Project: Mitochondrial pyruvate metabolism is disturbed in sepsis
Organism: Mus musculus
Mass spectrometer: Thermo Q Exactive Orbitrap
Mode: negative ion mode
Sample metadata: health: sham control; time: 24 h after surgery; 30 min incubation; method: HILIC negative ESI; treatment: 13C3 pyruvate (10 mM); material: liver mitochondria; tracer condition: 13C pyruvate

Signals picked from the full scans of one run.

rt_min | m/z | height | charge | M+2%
9.26 | 86.061 | 6.4e5 | - | -
9.30 | 113.024 | 2.6e6 | - | -
9.30 | 100.004 | 6.6e5 | - | -
9.32 | 99.009 | 2.1e6 | - | -
9.32 | 85.029 | 1.3e6 | - | -
9.32 | 157.012 | 8.5e5 | - | -
9.33 | 105.047 | 9.2e6 | - | -
9.33 | 119.035 | 6.4e6 | - | -
9.33 | 289.031 | 1.0e6 | - | -
9.33 | 159.894 | 8.8e5 | - | -
9.33 | 168.066 | 7.9e5 | - | -
9.33 | 136.991 | 5.2e5 | - | -
9.33 | 199.058 | 5.0e5 | - | -
9.33 | 198.905 | 4.6e5 | - | -
9.34 | 117.056 | 5.2e6 | - | -
9.34 | 401.128 | 3.3e6 | - | -
9.34 | 300.038 | 7.7e5 | - | -
9.34 | 237.870 | 5.3e5 | - | -
9.35 | 238.869 | 6.0e5 | - | -
9.36 | 302.232 | 1.5e6 | - | -
9.36 | 145.062 | 1.1e6 | - | -
9.37 | 143.035 | 1.3e6 | - | -
9.37 | 346.294 | 5.8e5 | - | -
9.38 | 185.043 | 3.8e6 | - | -
9.38 | 99.009 | 1.8e6 | - | -
9.38 | 169.017 | 1.7e6 | - | -
9.38 | 136.040 | 8.8e5 | - | -
9.38 | 213.037 | 8.8e5 | - | -
9.39 | 345.273 | 5.6e5 | - | -
9.40 | 156.895 | 8.2e5 | - | -
9.40 | 139.037 | 6.9e5 | - | -
9.42 | 234.134 | 1.3e6 | - | -
9.43 | 160.892 | 9.5e5 | - | -
9.43 | 186.077 | 7.2e5 | - | -
9.43 | 110.025 | 5.2e5 | - | -
9.44 | 147.030 | 5.9e5 | - | -
9.45 | 222.994 | 7.3e5 | - | -
9.46 | 274.128 | 7.0e5 | - | -
9.46 | 235.089 | 6.2e5 | - | -
9.47 | 189.056 | 4.8e6 | - | -
